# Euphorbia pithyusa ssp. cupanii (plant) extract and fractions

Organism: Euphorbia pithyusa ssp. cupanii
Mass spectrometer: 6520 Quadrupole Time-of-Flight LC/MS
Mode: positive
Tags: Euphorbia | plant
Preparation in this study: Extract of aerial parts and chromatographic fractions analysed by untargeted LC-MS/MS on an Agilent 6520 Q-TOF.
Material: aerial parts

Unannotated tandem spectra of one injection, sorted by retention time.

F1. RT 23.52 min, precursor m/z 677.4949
79.025(81) 79.034(17)
97.110(50) 117.078(37)
151.046(64) 153.060(31)
167.076(18) 171.088(32)
181.090(34) 181.100(17)
197.763(19) 207.106(24)
209.127(36) 211.067(20)
263.132(18) 295.162(38)
303.189(24) 317.664(16)
331.196(92) 333.214(47)
333.250(46) 351.262(81)
351.299(15) 387.223(50)
387.871(17) 391.211(21)
407.285(29) 503.340(26)
517.352(87) 533.377(38)
559.400(100) 585.418(31)
585.433(24) 589.373(37)
643.466(41) 677.495(38)

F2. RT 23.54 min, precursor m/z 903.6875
433.336(21) 463.348(100)
463.389(11) 464.351(8)

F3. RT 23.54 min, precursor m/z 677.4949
57.080(68) 81.081(73)
93.043(62) 93.051(32)
93.059(16) 133.115(38)
133.126(18) 159.206(13)
211.080(36) 211.090(19)
268.143(34) 277.230(11)
295.178(18) 303.187(19)
309.231(23) 331.211(15)
407.303(100) 407.322(24)
463.348(24) 515.391(25)
515.406(14) 529.339(61)
529.382(14) 533.406(38)
556.412(23) 559.424(56)
560.808(18) 563.420(26)
563.447(13) 573.409(15)
618.780(14) 627.500(28)
631.454(39) 631.476(12)
643.481(21) 643.508(49)

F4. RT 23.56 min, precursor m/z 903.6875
433.335(21) 463.348(100)
463.388(11) 464.350(8)

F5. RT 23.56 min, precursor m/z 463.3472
140.899(10) 173.147(65)
173.188(5) 178.118(21)
178.131(10) 247.238(20)
247.251(10) 433.331(100)
433.346(55) 433.368(24)
433.389(10) 433.411(4)
433.439(5) 433.458(6)
436.514(11) 436.529(10)
463.343(22)

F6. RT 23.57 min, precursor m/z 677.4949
79.027(54) 121.116(71)
123.130(42) 123.143(18)
139.053(52) 156.119(94)
156.128(47) 211.017(17)
211.077(38) 211.088(27)
223.150(19) 247.149(23)
251.147(38) 263.146(100)
263.177(21) 303.328(26)
313.300(40) 313.314(18)
317.198(92) 331.212(45)
349.183(92) 387.234(98)
387.250(17) 418.095(18)
463.364(23) 489.388(17)
496.907(20) 515.408(51)
517.377(36) 519.708(26)
533.413(68) 543.400(32)
557.451(73) 559.438(49)
559.456(20) 643.491(30)

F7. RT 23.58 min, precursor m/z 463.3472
167.156(9) 167.165(4)
219.150(7) 352.933(10)
352.950(4) 400.303(24)
400.339(5) 415.323(10)
415.339(8) 415.356(3)
430.876(23) 430.900(6)
433.331(8) 445.337(26)
463.343(100)

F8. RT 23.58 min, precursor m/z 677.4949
57.044(29) 119.099(20)
139.053(40) 139.061(18)
155.124(34) 155.132(20)
193.136(82) 195.117(18)
207.118(47) 247.152(20)
279.257(100) 295.178(37)
303.179(48) 303.193(24)
313.296(60) 329.959(31)
333.229(20) 335.173(52)
335.208(32) 369.261(22)
391.271(18) 407.303(65)
407.326(25) 482.375(23)
499.587(18) 515.402(68)
515.423(28) 517.419(62)
517.449(21) 533.406(86)
534.406(18) 559.426(39)
573.405(24) 643.482(95)
643.493(90) 643.515(28)

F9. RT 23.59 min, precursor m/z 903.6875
128.964(5) 433.317(26)
433.339(6) 463.328(100)
463.372(9) 464.332(20)
464.347(6)

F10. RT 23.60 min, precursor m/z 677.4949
57.079(51) 57.083(25)
79.027(74) 79.044(16)
83.093(39) 193.131(23)
195.110(29) 195.122(16)
207.109(25) 209.125(16)
216.790(17) 263.135(32)
263.145(18) 293.154(41)
303.165(16) 307.233(40)
313.281(51) 335.190(13)
335.231(18) 387.226(25)
387.242(15) 422.303(32)
422.323(14) 501.377(14)
507.375(18) 517.361(34)
517.401(15) 519.375(58)
533.391(42) 545.388(13)
559.405(100) 559.423(43)
559.449(16) 641.447(19)
643.463(31) 643.479(13)

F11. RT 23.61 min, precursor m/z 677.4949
57.080(44) 67.921(24)
83.098(71) 121.115(42)
153.068(60) 198.070(46)
198.080(31) 207.118(31)
221.132(57) 247.149(27)
269.065(40) 277.171(15)
303.175(30) 303.189(14)
331.211(33) 387.244(12)
407.307(43) 410.200(14)
445.357(15) 505.415(12)
517.414(76) 517.436(18)
519.388(38) 519.399(25)
531.393(21) 531.414(21)
533.410(100) 533.430(26)
545.414(28) 559.429(71)
559.446(22) 559.955(12)
603.618(12) 641.461(68)
641.512(16) 643.479(21)

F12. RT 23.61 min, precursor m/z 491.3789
68.944(33) 68.951(15)
148.024(14) 171.877(3)
176.863(21) 176.879(10)
191.985(19) 197.172(28)
197.187(9) 459.697(11)
491.380(100)

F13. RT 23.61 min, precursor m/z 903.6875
229.177(11) 229.189(5)
433.336(74) 433.354(17)
433.377(6) 433.408(10)
463.346(100) 463.399(6)
463.726(4) 463.993(9)

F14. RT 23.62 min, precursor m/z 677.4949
79.027(61) 95.099(71)
145.115(34) 145.123(19)
221.136(30) 247.151(34)
247.159(22) 249.170(20)
267.139(21) 273.168(12)
313.252(16) 313.297(40)
313.314(16) 331.220(13)
363.202(26) 407.308(20)
407.327(13) 421.322(14)
449.353(12) 463.334(16)
463.377(17) 515.396(39)
517.373(100) 517.396(42)
519.386(27) 531.398(11)
533.375(25) 533.410(100)
533.426(27) 545.407(17)
557.452(20) 557.467(12)
559.425(96) 559.455(21)
573.444(13) 578.681(11)

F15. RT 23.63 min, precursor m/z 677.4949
57.078(41) 79.025(47)
80.032(27) 93.041(26)
95.020(20) 95.028(10)
138.041(29) 138.051(15)
139.045(23) 191.113(19)
193.130(17) 209.128(29)
209.140(11) 247.141(12)
253.116(32) 253.128(16)
279.244(19) 303.166(24)
331.196(25) 407.284(27)
407.296(10) 421.302(14)
503.504(8) 519.376(100)
533.402(10) 543.419(10)
543.435(9) 547.405(8)
558.403(25) 559.411(62)
559.432(17) 561.384(14)
575.408(9) 586.413(10)
627.467(18) 643.461(38)

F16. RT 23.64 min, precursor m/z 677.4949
83.020(48) 96.028(36)
138.038(100) 138.049(48)
138.062(15) 139.047(34)
155.116(15) 205.091(30)
209.125(28) 211.065(22)
218.101(41) 221.123(41)
251.098(60) 253.112(38)
267.130(30) 335.262(65)
335.277(36) 379.254(17)
389.233(16) 407.278(25)
477.213(19) 517.357(83)
517.385(33) 517.415(16)
519.375(29) 529.394(39)
529.410(18) 531.414(16)
531.761(16) 533.386(31)
545.364(32) 559.405(56)
559.428(35) 559.453(16)
573.415(17) 641.444(24)

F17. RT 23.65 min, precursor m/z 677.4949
50.036(13) 79.027(32)
145.117(25) 145.124(17)
207.121(27) 207.130(15)
216.977(8) 247.152(16)
261.166(7) 265.710(11)
303.176(8) 311.276(37)
311.287(24) 311.309(8)
313.295(13) 317.198(8)
329.917(13) 336.211(19)
421.757(9) 449.308(14)
463.331(15) 463.345(7)
517.371(27) 517.389(14)
517.411(16) 517.425(9)
529.380(8) 529.891(8)
531.676(6) 559.427(100)
559.451(10) 559.474(8)
561.405(20) 589.588(8)
631.442(12) 641.409(7)

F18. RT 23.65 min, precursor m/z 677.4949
79.028(59) 79.037(16)
119.905(20) 139.057(10)
167.804(15) 207.164(11)
247.150(24) 247.168(10)
303.172(18) 335.286(12)
351.244(20) 375.207(16)
375.245(12) 403.230(14)
405.284(10) 407.302(45)
433.331(10) 435.334(9)
463.368(16) 463.381(11)
503.396(11) 517.376(19)
517.395(9) 517.420(21)
519.390(20) 519.412(10)
533.412(9) 547.422(10)
559.426(100) 559.447(26)
559.473(10) 561.454(12)
573.446(20) 573.471(10)
643.488(21) 643.512(10)

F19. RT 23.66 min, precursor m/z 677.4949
81.080(34) 125.030(32)
139.121(10) 221.124(10)
223.141(16) 225.087(11)
291.206(24) 295.188(13)
303.170(27) 311.270(16)
313.265(30) 317.178(18)
331.199(22) 335.265(27)
351.156(10) 369.194(10)
387.226(11) 407.286(47)
435.319(14) 477.364(12)
515.376(60) 515.398(31)
515.419(11) 517.356(32)
518.407(14) 519.380(27)
519.400(14) 533.386(16)
533.401(11) 555.422(10)
559.408(100) 559.429(33)
559.448(20) 559.465(9)
573.419(13) 643.466(23)

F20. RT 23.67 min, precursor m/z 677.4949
71.098(13) 135.089(12)
181.104(13) 181.114(7)
187.166(11) 209.119(9)
209.131(12) 209.145(5)
211.080(15) 235.154(5)
263.111(6) 305.223(11)
305.236(7) 317.200(11)
317.215(7) 331.205(8)
331.220(5) 333.182(6)
347.210(8) 387.234(5)
413.024(5) 417.285(23)
417.309(9) 421.321(5)
459.264(10) 489.341(10)
517.382(6) 517.420(10)
533.417(6) 559.429(100)
559.448(19) 559.476(12)
560.425(8) 583.584(5)
613.480(5) 643.493(10)

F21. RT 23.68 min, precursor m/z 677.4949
72.103(11) 138.045(50)
138.055(28) 138.071(6)
189.180(32) 205.139(36)
205.151(20) 205.164(7)
209.855(7) 221.133(34)
221.162(6) 253.130(7)
303.182(11) 319.346(8)
331.216(16) 348.661(7)
407.310(11) 408.307(7)
421.317(13) 463.370(10)
465.070(8) 477.382(10)
527.398(20) 529.424(27)
529.460(7) 533.405(10)
533.429(6) 535.384(10)
559.430(100) 559.457(22)
559.939(12) 560.430(13)
560.919(7) 643.482(41)
643.500(13) 667.034(12)

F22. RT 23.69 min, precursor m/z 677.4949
57.042(32) 57.056(6)
95.094(38) 152.058(34)
153.062(8) 247.137(22)
247.148(13) 268.136(8)
309.175(19) 309.191(9)
317.183(7) 337.224(20)
427.850(7) 449.321(14)
449.341(7) 449.944(7)
506.353(9) 519.369(33)
519.394(7) 521.144(6)
529.316(21) 532.364(8)
533.384(17) 533.400(10)
545.395(14) 545.410(7)
559.402(64) 559.438(17)
560.148(8) 560.403(11)
643.451(100) 643.470(35)
643.505(11) 643.526(6)
644.465(14) 644.495(9)

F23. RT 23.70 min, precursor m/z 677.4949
57.081(18) 57.087(8)
151.052(16) 178.182(24)
178.196(10) 209.136(57)
209.162(10) 247.150(24)
247.168(9) 249.167(26)
263.147(28) 263.176(7)
284.026(7) 303.183(30)
303.204(10) 366.289(7)
389.223(15) 436.348(9)
463.371(17) 463.389(7)
477.349(14) 505.385(8)
517.376(13) 519.388(13)
533.412(53) 533.438(9)
534.814(15) 545.401(21)
559.425(100) 559.454(20)
560.437(20) 560.460(7)
628.220(8) 629.446(10)
643.482(15) 643.496(8)

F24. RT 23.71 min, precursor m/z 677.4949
167.029(11) 191.122(50)
211.076(57) 211.105(11)
223.074(20) 223.095(8)
323.207(23) 323.219(11)
407.306(54) 407.323(27)
409.961(10) 421.319(68)
421.336(42) 421.357(20)
421.383(7) 430.369(11)
444.800(10) 463.364(25)
463.379(12) 507.394(11)
516.931(20) 520.410(21)
545.410(37) 545.455(8)
550.906(10) 559.431(76)
563.904(11) 595.538(19)
613.474(26) 613.496(12)
627.510(10) 631.407(23)
631.435(8) 643.491(100)
643.508(37) 643.530(10)

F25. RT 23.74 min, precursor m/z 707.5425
79.023(46) 79.033(23)
139.045(57) 207.109(65)
211.069(71) 221.125(96)
221.153(18) 223.143(20)
251.170(61) 289.187(28)
295.163(100) 295.175(58)
309.174(38) 333.107(21)
335.155(53) 349.174(54)
349.187(26) 351.222(33)
377.241(49) 391.215(20)
393.273(82) 393.311(18)
397.113(39) 417.265(18)
419.288(25) 420.290(21)
433.308(33) 447.275(59)
461.288(23) 463.279(61)
489.323(99) 533.390(24)
576.366(34) 577.377(24)
605.414(47) 605.435(22)

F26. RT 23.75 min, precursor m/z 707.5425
69.069(64) 129.063(33)
138.039(90) 145.129(40)
193.128(48) 209.124(30)
221.125(37) 221.134(23)
223.141(92) 239.135(100)
239.151(30) 291.199(72)
319.230(22) 335.187(29)
349.202(38) 360.280(36)
363.184(30) 365.243(28)
388.782(21) 391.211(33)
419.281(76) 419.299(29)
423.246(61) 429.126(80)
435.279(59) 435.297(22)
445.262(25) 465.299(21)
475.271(86) 475.285(30)
479.302(22) 503.333(50)
504.382(65) 533.388(44)
559.362(34) 577.374(88)

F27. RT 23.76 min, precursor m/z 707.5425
79.024(56) 111.017(19)
121.111(36) 121.120(21)
138.038(88) 138.048(28)
139.046(65) 139.057(24)
157.097(16) 183.109(44)
209.123(30) 223.139(100)
223.154(17) 223.168(13)
239.136(22) 252.177(15)
281.143(23) 311.157(20)
319.231(19) 337.209(14)
349.209(13) 351.221(17)
353.118(25) 391.254(13)
395.249(16) 407.284(16)
433.292(14) 435.272(23)
437.259(13) 465.286(14)
475.283(18) 475.310(13)
519.369(13) 557.346(24)
559.361(14) 577.367(21)

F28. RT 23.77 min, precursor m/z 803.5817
301.164(11) 413.293(100)
413.332(11) 413.351(5)

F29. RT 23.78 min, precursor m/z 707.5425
79.028(100) 99.017(29)
129.071(15) 138.041(34)
139.052(73) 139.061(22)
153.068(22) 155.048(18)
183.120(18) 186.034(27)
195.116(17) 205.099(19)
207.083(16) 211.076(39)
223.150(17) 235.147(18)
239.141(26) 263.149(38)
263.166(16) 268.150(14)
277.238(26) 281.166(24)
283.138(51) 293.155(39)
311.168(60) 323.210(19)
350.198(17) 351.202(24)
351.240(27) 363.199(19)
420.314(27) 435.299(52)
447.306(16) 517.385(14)
519.396(33) 577.409(17)

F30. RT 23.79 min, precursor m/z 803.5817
301.164(21) 413.294(100)
413.331(10) 413.351(5)

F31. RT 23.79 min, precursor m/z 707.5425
53.010(29) 79.028(38)
81.044(35) 81.082(32)
82.014(25) 109.078(25)
125.113(37) 135.131(44)
139.050(39) 151.050(26)
153.072(31) 181.104(45)
211.077(64) 211.089(28)
223.152(100) 223.164(34)
239.146(27) 253.128(46)
311.167(67) 319.247(61)
319.264(23) 325.180(34)
337.257(30) 353.221(33)
365.255(26) 379.270(24)
393.292(34) 419.305(62)
421.283(33) 447.300(24)
475.333(27) 477.345(28)
491.295(22) 504.405(43)
559.387(32) 613.507(27)

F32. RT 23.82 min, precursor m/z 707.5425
57.082(36) 57.088(19)
79.028(50) 107.025(23)
109.114(18) 127.125(23)
138.044(61) 139.052(86)
183.116(16) 198.073(21)
211.078(100) 211.086(58)
211.105(19) 223.153(43)
224.152(42) 239.149(45)
281.161(46) 281.175(18)
291.177(18) 295.174(22)
311.171(83) 319.251(27)
337.263(82) 339.194(17)
352.245(17) 367.236(21)
377.218(17) 393.280(41)
421.267(17) 423.266(33)
435.301(32) 436.300(27)
465.306(36) 475.296(44)
493.288(23) 547.426(25)

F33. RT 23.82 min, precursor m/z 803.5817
301.151(14) 413.274(100)
413.313(10) 413.329(5)

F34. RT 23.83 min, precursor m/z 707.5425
95.019(46) 139.047(92)
139.057(37) 162.120(40)
163.117(65) 183.109(56)
193.059(50) 195.106(70)
198.062(79) 211.068(61)
223.143(50) 267.128(48)
268.138(68) 309.141(41)
311.158(43) 322.116(73)
325.172(45) 335.153(46)
352.227(47) 379.250(72)
379.266(44) 393.268(47)
393.278(47) 435.246(76)
435.282(47) 447.283(92)
449.257(73) 449.276(43)
465.292(69) 475.282(45)
475.304(40) 475.337(46)
487.377(41) 577.377(100)
587.391(37) 673.503(43)

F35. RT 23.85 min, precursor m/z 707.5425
79.065(24) 121.112(36)
166.108(40) 179.116(22)
181.080(19) 197.089(16)
207.110(28) 223.141(76)
253.119(26) 263.136(47)
263.147(35) 267.128(17)
279.127(14) 295.161(20)
311.153(44) 311.169(28)
319.233(25) 323.159(14)
331.686(14) 335.159(25)
351.188(30) 351.199(19)
353.200(16) 405.236(17)
418.278(23) 419.285(62)
433.301(60) 433.323(27)
436.249(24) 447.278(27)
475.274(81) 475.309(14)
475.361(14) 559.364(45)
577.383(100) 577.409(25)

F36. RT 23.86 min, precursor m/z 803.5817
301.163(15) 301.177(5)
413.293(100) 413.313(14)
413.331(10) 413.345(5)

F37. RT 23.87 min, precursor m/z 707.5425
79.027(61) 107.060(26)
137.014(33) 138.043(71)
138.057(23) 139.053(48)
177.143(63) 198.068(23)
207.107(24) 207.119(72)
211.078(54) 223.148(29)
239.108(23) 239.149(33)
254.130(23) 263.146(65)
279.141(62) 279.158(29)
281.160(30) 322.163(34)
335.171(36) 337.186(21)
349.187(26) 351.238(23)
375.274(27) 377.256(25)
405.245(27) 423.262(43)
423.280(25) 433.318(41)
435.264(31) 435.294(44)
435.310(30) 475.295(100)
559.393(42) 577.409(49)

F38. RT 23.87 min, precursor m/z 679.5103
66.019(72) 76.935(17)
79.028(20) 120.858(24)
211.080(19) 223.149(52)
223.164(23) 233.136(26)
233.150(12) 236.895(16)
253.126(83) 253.161(13)
271.152(33) 271.166(16)
313.297(27) 313.313(12)
314.309(26) 314.321(22)
317.234(14) 322.808(16)
323.204(38) 323.215(26)
333.229(44) 333.250(12)
349.163(57) 349.184(25)
377.296(43) 377.309(20)
407.303(61) 407.317(32)
407.331(14) 519.391(67)
519.417(44) 545.412(21)
645.504(100) 645.529(32)

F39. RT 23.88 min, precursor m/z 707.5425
66.019(25) 138.044(55)
139.052(55) 151.054(35)
162.119(53) 207.117(48)
211.078(24) 223.151(100)
223.162(31) 262.135(28)
263.146(56) 281.161(41)
295.173(24) 311.169(54)
319.247(88) 319.261(27)
322.164(28) 324.215(23)
335.168(33) 337.257(27)
391.238(24) 391.279(26)
405.251(66) 405.262(22)
406.255(21) 409.246(38)
423.260(82) 423.281(25)
435.261(36) 435.302(52)
465.313(47) 507.354(23)
532.405(22) 559.390(44)
559.406(23) 560.393(28)

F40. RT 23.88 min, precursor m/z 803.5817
301.165(25) 301.186(7)
413.294(100) 413.310(31)
413.330(11) 413.350(6)
414.295(8) 414.314(4)
